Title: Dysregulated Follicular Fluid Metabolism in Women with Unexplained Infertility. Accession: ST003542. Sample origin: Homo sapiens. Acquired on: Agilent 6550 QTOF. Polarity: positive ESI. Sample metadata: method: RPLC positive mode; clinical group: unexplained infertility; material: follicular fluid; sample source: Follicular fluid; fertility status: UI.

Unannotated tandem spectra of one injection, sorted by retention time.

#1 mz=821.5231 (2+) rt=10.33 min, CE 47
897.480	14
819.739	12
818.982	20
357.351	15
283.272	19
283.255	33
256.232	29
255.228	79
227.195	42
174.126	13
137.055	17
133.084	100
115.072	13
109.096	15

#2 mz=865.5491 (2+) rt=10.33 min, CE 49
863.517	82
774.954	28
707.295	31
563.758	21
506.716	20
264.264	56
255.226	100
227.195	38
159.076	23
133.083	77
124.081	22
115.075	26
113.053	26
104.102	33

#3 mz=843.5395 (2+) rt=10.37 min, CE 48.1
840.985	15
335.280	12
309.276	13
292.260	10
283.259	100
255.224	26
201.157	20
177.107	13
175.096	13
160.083	12
146.974	10
133.081	16
111.041	18
100.046	11

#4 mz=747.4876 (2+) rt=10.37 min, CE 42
745.400	13
728.051	10
313.135	14
309.273	9
283.256	41
255.223	11
228.197	8
227.195	100
184.075	9
155.065	12
137.055	10
119.084	9
115.054	8
104.104	10

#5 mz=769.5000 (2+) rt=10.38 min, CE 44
740.481	27
283.278	31
283.256	61
283.195	27
263.066	25
255.232	42
227.196	50
184.071	100
161.097	32
155.066	30
134.085	26
133.085	67
104.113	40
102.076	26

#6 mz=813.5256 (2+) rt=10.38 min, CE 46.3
481.250	23
463.243	14
305.149	15
284.275	19
277.089	15
255.223	32
227.196	88
184.070	100
135.114	17
133.092	25
115.054	26
111.039	13
104.103	30
103.035	15

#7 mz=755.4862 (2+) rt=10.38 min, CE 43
752.976	18
459.232	14
368.349	13
310.275	15
309.273	23
283.256	100
255.225	25
227.193	43
177.107	18
151.070	13
133.084	62
131.063	16
123.113	17
111.042	14

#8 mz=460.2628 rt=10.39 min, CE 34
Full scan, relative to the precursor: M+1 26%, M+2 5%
201.199	4
135.077	37
133.062	4
120.087	4
119.083	100
107.084	9

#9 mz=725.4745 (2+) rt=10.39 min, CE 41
309.276	24
283.257	100
255.224	38
233.086	15
227.196	57
199.164	16
184.166	19
177.123	17
163.106	14
135.040	17
133.084	58
123.120	14
104.103	14
102.089	23

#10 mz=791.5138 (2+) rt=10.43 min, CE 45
788.480	20
399.264	19
343.211	18
309.274	17
283.255	78
255.226	22
227.221	16
227.196	100
184.069	67
177.107	27
163.071	23
161.090	17
137.056	21
133.083	51

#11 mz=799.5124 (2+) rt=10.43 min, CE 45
797.429	12
796.965	11
309.272	30
283.257	100
255.233	18
227.197	31
199.089	11
184.071	17
177.108	17
146.977	11
133.084	100
117.091	12
113.094	20
113.057	11

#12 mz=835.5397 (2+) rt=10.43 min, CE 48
746.967	13
683.471	10
481.246	11
440.208	11
287.142	9
283.258	15
255.227	10
227.196	100
184.070	35
155.073	9
135.098	11
134.087	14
133.084	19
118.084	10

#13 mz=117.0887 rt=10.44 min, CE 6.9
117.088	100
103.049	82

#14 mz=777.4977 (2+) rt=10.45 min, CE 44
775.469	12
749.424	9
358.279	9
322.334	8
309.274	29
299.092	13
283.256	20
255.225	100
227.198	13
199.089	9
187.115	9
184.068	15
133.083	41
103.036	10

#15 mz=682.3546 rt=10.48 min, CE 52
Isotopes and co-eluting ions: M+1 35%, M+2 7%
525.139	33
469.112	39
398.287	34
393.079	88
337.018	80
295.104	35
283.255	100
264.262	33
239.041	37
233.181	32
200.181	34
139.035	46
128.105	43
109.100	42

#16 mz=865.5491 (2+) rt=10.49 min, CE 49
863.521	8
862.497	8
718.901	8
309.277	6
283.283	7
283.257	7
282.276	19
265.269	21
264.264	100
255.229	21
252.264	25
135.113	6
133.083	20
111.046	7

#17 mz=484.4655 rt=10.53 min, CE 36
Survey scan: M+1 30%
311.286	11
284.262	23
283.259	100
256.258	23
256.230	8
255.227	22
246.240	15
229.232	21
228.228	86
227.195	12
200.196	31
184.067	11
104.106	15
102.093	18

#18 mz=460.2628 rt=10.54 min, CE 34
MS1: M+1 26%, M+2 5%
135.078	35
133.060	7
120.085	10
119.083	100
111.041	12
107.085	15
101.055	4

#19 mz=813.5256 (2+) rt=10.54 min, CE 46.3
375.206	7
349.176	5
309.270	12
283.261	10
255.233	12
247.199	6
228.199	5
227.196	26
199.162	6
184.069	100
137.056	5
133.082	16
131.067	7
104.107	9

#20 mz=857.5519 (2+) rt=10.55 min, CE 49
854.504	39
694.367	25
533.241	24
453.193	24
309.271	29
283.254	19
241.183	16
227.196	100
219.218	16
199.167	33
115.061	24
115.035	15
113.057	16
109.098	15

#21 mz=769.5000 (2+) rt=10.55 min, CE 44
767.503	18
283.257	24
255.224	30
237.123	21
228.200	33
227.216	20
227.194	100
199.165	16
184.068	100
177.107	23
133.084	85
111.040	26
109.098	27
102.088	16

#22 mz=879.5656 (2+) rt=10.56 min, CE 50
283.257	26
257.231	16
250.124	10
228.199	26
227.197	100
221.018	10
184.075	12
177.108	10
175.087	10
133.083	51
131.067	10
111.041	20
105.068	11
104.106	10

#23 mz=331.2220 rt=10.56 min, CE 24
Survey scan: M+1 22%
271.198	19
253.190	17
239.138	9
231.167	9
205.159	7
177.122	8
163.108	7
135.113	12
133.098	10
123.078	8
111.077	7
110.067	8
109.063	100
107.082	7

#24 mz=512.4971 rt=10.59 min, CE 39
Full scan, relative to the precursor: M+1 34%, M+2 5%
512.494	4
311.289	8
284.283	7
284.261	13
283.259	100
274.270	8
257.263	10
256.260	87
228.226	7
102.089	19

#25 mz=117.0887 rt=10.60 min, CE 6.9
117.064	100
116.071	37
116.057	46

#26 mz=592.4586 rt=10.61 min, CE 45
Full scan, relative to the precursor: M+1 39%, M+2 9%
227.193	5
184.070	21
166.057	6
133.083	7
124.997	20
104.105	100

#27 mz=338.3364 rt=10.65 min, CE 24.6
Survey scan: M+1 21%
325.120	30
325.097	32
295.115	36
226.209	32
142.120	49
135.114	32
128.106	100
123.114	71
121.098	53
114.089	29
111.114	71
111.077	76
109.098	76
107.083	78

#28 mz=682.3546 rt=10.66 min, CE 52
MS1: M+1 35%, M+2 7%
363.229	31
337.017	85
264.265	74
257.991	32
255.228	79
233.065	38
227.196	100
199.162	30
184.068	72
133.081	68
125.000	48
119.082	35
117.088	44
111.077	45

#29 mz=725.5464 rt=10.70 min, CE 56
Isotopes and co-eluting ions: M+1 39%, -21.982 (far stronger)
501.475	6
333.178	6
283.254	6
264.263	10
228.199	13
227.196	100
184.068	16
146.979	57
123.113	6
119.082	7
117.087	10
111.041	7
109.097	9
100.045	6

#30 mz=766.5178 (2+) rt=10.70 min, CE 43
458.225	7
264.263	10
228.204	8
227.197	100
194.103	8
184.069	10
162.134	8
147.112	10
135.113	10
133.083	35
124.995	7
123.114	10
117.087	7
104.102	8

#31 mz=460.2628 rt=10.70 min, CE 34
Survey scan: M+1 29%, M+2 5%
143.092	4
135.078	31
120.086	10
119.083	100
117.055	5
111.043	5
107.083	16
101.059	4

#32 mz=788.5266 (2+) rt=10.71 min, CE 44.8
228.199	9
227.197	42
185.074	10
184.070	100
133.084	10
124.996	7
104.105	5

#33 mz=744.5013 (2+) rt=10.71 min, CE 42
741.374	6
255.226	5
228.199	8
227.197	100
184.070	18
155.066	8
133.083	17
131.067	6
123.114	6
119.082	5
113.059	7
112.114	4
111.050	6

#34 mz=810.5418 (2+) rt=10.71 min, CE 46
255.223	8
228.974	5
228.199	7
227.198	44
190.019	6
186.070	5
185.074	22
184.070	100
177.120	6
144.140	6
133.083	7
124.996	15
115.062	7
111.040	8

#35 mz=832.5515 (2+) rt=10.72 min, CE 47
830.587	4
648.485	5
370.250	5
311.288	9
310.956	5
228.204	6
227.197	100
199.088	5
184.070	18
177.108	12
150.968	4
146.993	5
133.083	15
121.059	5

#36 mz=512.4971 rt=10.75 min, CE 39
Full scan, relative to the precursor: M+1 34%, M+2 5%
311.292	13
284.260	24
283.257	87
274.267	21
257.262	7
256.260	100
256.225	5
228.227	24
184.068	5
102.091	16

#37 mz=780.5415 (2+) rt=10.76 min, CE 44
595.451	5
513.260	5
444.213	6
361.267	4
256.234	10
255.227	20
228.199	7
227.196	59
222.525	5
184.070	100
154.055	6
146.980	8
133.083	17
117.087	5

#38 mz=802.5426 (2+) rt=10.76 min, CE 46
569.310	7
375.193	6
283.258	12
257.235	10
255.235	16
255.189	10
228.199	11
227.196	100
185.088	6
185.073	13
184.071	48
177.111	9
113.057	12
104.106	6

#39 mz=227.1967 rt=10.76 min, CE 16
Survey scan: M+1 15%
227.196	100
210.136	1
185.092	1
168.063	2
140.066	1
137.098	1
129.990	4
128.979	3
127.020	4
123.108	3
115.051	3
110.099	3
109.099	11

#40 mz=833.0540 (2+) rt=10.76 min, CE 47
283.255	6
255.224	5
228.202	5
227.197	100
184.071	12
133.084	14
111.043	8

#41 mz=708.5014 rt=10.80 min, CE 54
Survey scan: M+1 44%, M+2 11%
495.259	22
439.195	24
383.136	12
327.072	4
227.196	7
186.075	14
185.073	25
184.070	100
126.000	4
124.998	28

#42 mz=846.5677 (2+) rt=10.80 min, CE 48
947.336	26
780.466	31
283.258	30
256.234	40
255.224	72
227.198	71
184.071	39
177.111	35
133.083	100
131.067	30
123.113	39
115.051	40
113.056	36
111.040	40

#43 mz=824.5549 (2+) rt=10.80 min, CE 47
821.605	15
638.564	16
257.230	20
255.229	78
237.102	15
228.204	14
227.198	100
184.068	63
178.114	15
177.048	21
133.083	71
123.114	21
113.057	24
111.043	15

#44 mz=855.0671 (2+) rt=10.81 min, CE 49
283.258	6
256.230	7
255.231	10
228.198	6
227.197	100
184.071	14
160.079	5
133.083	14
113.056	6
111.040	4
109.100	6

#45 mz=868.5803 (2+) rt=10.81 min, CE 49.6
961.506	10
880.490	13
293.205	7
257.238	7
255.226	92
229.200	20
228.198	33
227.196	100
222.069	7
160.087	8
127.074	5
126.130	10
119.086	12
117.087	10

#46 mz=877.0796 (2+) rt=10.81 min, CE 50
874.616	4
255.225	10
228.199	11
227.196	100
151.094	4
133.084	25
111.041	8

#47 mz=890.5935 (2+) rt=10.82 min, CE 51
284.257	58
283.254	27
255.230	43
228.202	41
227.196	100
173.057	17
147.062	18
133.083	86
119.085	18
115.072	32
110.937	17
110.066	17
109.097	31
100.048	17

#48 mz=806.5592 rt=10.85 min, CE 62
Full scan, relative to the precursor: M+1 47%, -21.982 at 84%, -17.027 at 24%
255.230	9
227.196	20
184.069	100
146.981	6
133.088	4
124.999	18

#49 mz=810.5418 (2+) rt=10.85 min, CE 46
283.256	5
255.228	5
227.196	9
185.073	11
184.070	100

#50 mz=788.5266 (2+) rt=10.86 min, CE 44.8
255.228	6
227.196	25
185.073	11
184.070	100
133.084	8
124.997	7

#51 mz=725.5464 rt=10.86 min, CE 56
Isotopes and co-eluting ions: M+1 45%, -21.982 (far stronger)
496.259	17
439.191	15
384.135	23
383.138	15
252.045	15
227.197	100
199.164	18
184.076	17
146.979	56
133.096	20
125.057	19
121.097	17
121.062	32
109.098	16

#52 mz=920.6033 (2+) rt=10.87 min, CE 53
917.635	15
517.262	10
420.221	10
310.283	12
309.288	20
309.270	30
250.242	11
228.203	25
227.199	100
155.064	11
147.111	16
133.083	16
129.049	22
108.943	10

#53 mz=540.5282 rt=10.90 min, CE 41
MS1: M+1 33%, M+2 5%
404.795	6
312.291	21
311.290	100
285.292	6
284.290	25
283.263	33
282.275	6
274.267	13
257.262	12
256.259	62
156.172	7
102.088	30

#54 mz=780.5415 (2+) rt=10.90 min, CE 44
408.243	5
255.230	12
251.067	6
227.196	11
184.069	100
146.978	6
133.082	6
113.056	5

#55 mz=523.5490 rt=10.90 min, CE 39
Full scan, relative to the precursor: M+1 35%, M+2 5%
254.280	55
184.070	46
157.175	7
156.172	100
142.156	8
124.997	8
104.105	34

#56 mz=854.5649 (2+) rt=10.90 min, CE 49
852.536	7
619.395	8
311.287	9
309.271	19
283.289	9
283.258	50
255.228	37
248.240	10
228.200	26
227.196	100
184.066	10
137.058	13
133.083	11
111.042	11

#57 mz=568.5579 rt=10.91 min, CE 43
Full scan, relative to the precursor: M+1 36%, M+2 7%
339.320	6
312.319	33
311.335	5
311.290	78
310.303	13
302.299	13
285.291	6
284.289	100
283.275	23
283.257	27
282.274	17
147.069	5
104.105	7
102.088	29

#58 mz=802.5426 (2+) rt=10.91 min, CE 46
738.178	10
397.173	9
327.286	16
256.231	12
255.225	41
239.144	15
228.200	19
227.196	64
184.069	100
149.132	9
146.980	20
133.084	11
113.097	13
111.035	14

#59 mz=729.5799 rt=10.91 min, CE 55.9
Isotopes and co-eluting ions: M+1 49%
256.230	4
255.227	8
227.197	18
184.070	100
124.997	15

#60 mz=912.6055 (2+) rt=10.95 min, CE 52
910.642	11
568.298	16
284.257	19
283.254	12
256.229	9
255.226	85
228.201	27
227.195	100
223.175	9
199.177	20
155.100	22
155.060	10
131.066	14
125.055	9

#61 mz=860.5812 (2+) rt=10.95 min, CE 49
857.622	23
309.270	14
283.260	28
263.235	11
255.225	92
239.160	18
228.198	33
227.197	100
184.070	31
133.084	46
125.061	11
119.085	14
111.040	21
110.059	14

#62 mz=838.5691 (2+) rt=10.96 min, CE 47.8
836.490	8
653.319	7
393.193	7
349.178	6
284.258	6
283.256	12
247.089	6
228.194	6
227.196	100
184.069	64
137.055	8
123.113	7
113.057	6
111.049	6

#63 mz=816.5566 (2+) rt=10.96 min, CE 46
284.258	11
283.254	18
255.228	31
247.202	17
228.195	14
227.197	80
185.072	21
184.070	100
155.067	12
133.098	10
133.082	17
124.998	15
117.091	9
109.098	9

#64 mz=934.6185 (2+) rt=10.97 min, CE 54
930.614	34
309.271	44
284.263	45
283.256	100
255.227	72
253.210	33
245.225	34
229.205	62
228.198	43
227.198	95
223.160	46
133.086	39
113.056	33
111.042	44

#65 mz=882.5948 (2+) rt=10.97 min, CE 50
879.526	8
311.288	11
310.277	12
309.276	10
283.258	20
255.228	21
228.200	39
227.196	100
184.071	16
137.058	10
133.096	8
133.084	12
111.042	8
103.071	8

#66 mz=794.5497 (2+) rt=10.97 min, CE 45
283.259	6
264.264	11
255.228	7
227.196	10
185.070	6
184.070	100
124.996	5

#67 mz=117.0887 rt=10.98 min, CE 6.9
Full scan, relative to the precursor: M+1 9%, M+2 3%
117.076	100

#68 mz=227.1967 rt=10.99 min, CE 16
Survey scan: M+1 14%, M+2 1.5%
227.196	100
212.156	5
167.018	9
128.961	3
128.022	4
127.020	5
101.058	4
100.105	7

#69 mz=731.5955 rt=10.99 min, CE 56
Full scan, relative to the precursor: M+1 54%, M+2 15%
184.070	100
124.998	18

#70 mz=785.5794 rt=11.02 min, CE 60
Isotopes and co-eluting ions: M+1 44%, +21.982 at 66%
184.071	100
124.998	22

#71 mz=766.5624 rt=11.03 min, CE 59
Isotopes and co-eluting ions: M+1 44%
283.258	5
269.208	5
264.260	6
255.223	5
227.197	7
185.075	11
184.070	100
166.060	6
127.000	6
124.997	16
104.106	7

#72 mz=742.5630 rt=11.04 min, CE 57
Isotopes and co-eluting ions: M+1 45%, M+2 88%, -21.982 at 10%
283.259	4
227.195	19
184.070	100
165.068	4
137.129	5
133.082	6
124.998	11
106.948	7

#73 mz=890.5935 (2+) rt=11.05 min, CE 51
463.241	18
310.274	38
309.273	59
284.260	51
283.258	79
256.258	19
255.225	97
227.198	100
155.066	30
137.055	16
133.080	51
131.067	31
121.101	16
111.044	37

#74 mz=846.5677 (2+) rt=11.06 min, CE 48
843.566	15
283.255	61
264.236	18
263.247	26
256.230	40
255.225	100
228.197	38
227.196	94
184.070	96
155.067	23
135.112	28
133.084	72
109.100	19
109.062	25

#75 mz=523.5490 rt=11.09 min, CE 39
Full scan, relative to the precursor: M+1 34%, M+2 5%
254.280	35
242.281	5
184.070	8
156.172	100
142.157	5

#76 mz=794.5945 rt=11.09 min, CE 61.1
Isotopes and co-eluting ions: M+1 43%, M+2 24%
264.265	6
184.070	100
124.997	18
111.114	4

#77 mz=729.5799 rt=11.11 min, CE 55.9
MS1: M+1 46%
283.254	9
227.195	7
184.071	100
148.980	4
146.980	4
124.997	17
107.051	5

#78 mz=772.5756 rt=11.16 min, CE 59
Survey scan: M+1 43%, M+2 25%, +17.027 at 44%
185.074	8
184.070	100
124.997	16
104.105	4

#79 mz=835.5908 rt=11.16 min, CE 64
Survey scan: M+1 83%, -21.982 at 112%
227.197	5
184.070	100
166.061	5
146.979	5
124.998	32

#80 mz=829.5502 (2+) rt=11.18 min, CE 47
645.475	14
309.274	12
283.260	6
265.245	5
255.229	9
228.200	10
227.195	22
185.069	6
184.070	100
146.978	56
133.082	14
123.113	11
111.041	10
105.068	7

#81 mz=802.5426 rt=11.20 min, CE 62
255.226	8
227.197	8
185.073	4
184.070	100
133.084	4
124.996	14

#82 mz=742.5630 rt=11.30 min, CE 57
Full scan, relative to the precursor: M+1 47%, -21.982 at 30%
227.197	15
184.070	100
166.060	4
131.066	4
124.997	21

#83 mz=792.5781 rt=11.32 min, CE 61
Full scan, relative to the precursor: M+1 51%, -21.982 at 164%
227.196	7
186.075	8
185.074	15
184.070	100
124.998	24

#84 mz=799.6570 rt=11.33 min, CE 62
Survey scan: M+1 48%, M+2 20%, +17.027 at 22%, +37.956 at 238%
185.073	7
184.070	100
124.998	23

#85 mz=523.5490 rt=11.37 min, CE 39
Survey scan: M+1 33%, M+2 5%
255.281	5
254.280	49
242.278	13
184.069	19
156.171	100
142.156	11
104.105	9

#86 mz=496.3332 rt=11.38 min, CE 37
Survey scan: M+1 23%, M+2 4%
321.222	5
313.270	7
184.069	100
166.060	6
124.998	34
104.105	79

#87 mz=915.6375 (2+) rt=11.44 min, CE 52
309.275	52
309.248	9
256.230	18
255.228	88
228.201	55
227.196	100
184.069	14
175.092	14
134.087	21
133.084	36
133.068	12
121.097	10
115.073	11
111.042	19

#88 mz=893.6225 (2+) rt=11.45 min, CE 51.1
891.550	5
891.483	6
309.273	6
284.261	7
283.262	14
261.216	5
256.231	10
255.225	30
228.200	23
227.196	100
184.070	39
133.084	12
113.057	6
111.041	8

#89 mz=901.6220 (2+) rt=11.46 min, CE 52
320.261	5
309.272	12
283.262	17
256.235	5
255.228	17
228.201	20
227.197	100
184.069	6
133.082	11
117.088	7
113.057	6
111.041	6

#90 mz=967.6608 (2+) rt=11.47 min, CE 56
312.290	6
311.288	7
309.273	18
283.257	23
255.228	32
228.201	12
227.196	100
133.083	12
131.068	7
113.056	4
111.043	6
109.027	4

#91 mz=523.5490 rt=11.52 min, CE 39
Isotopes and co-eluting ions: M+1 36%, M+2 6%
255.283	20
254.280	69
242.283	4
184.070	58
156.172	100
142.157	9
124.998	7
104.105	33
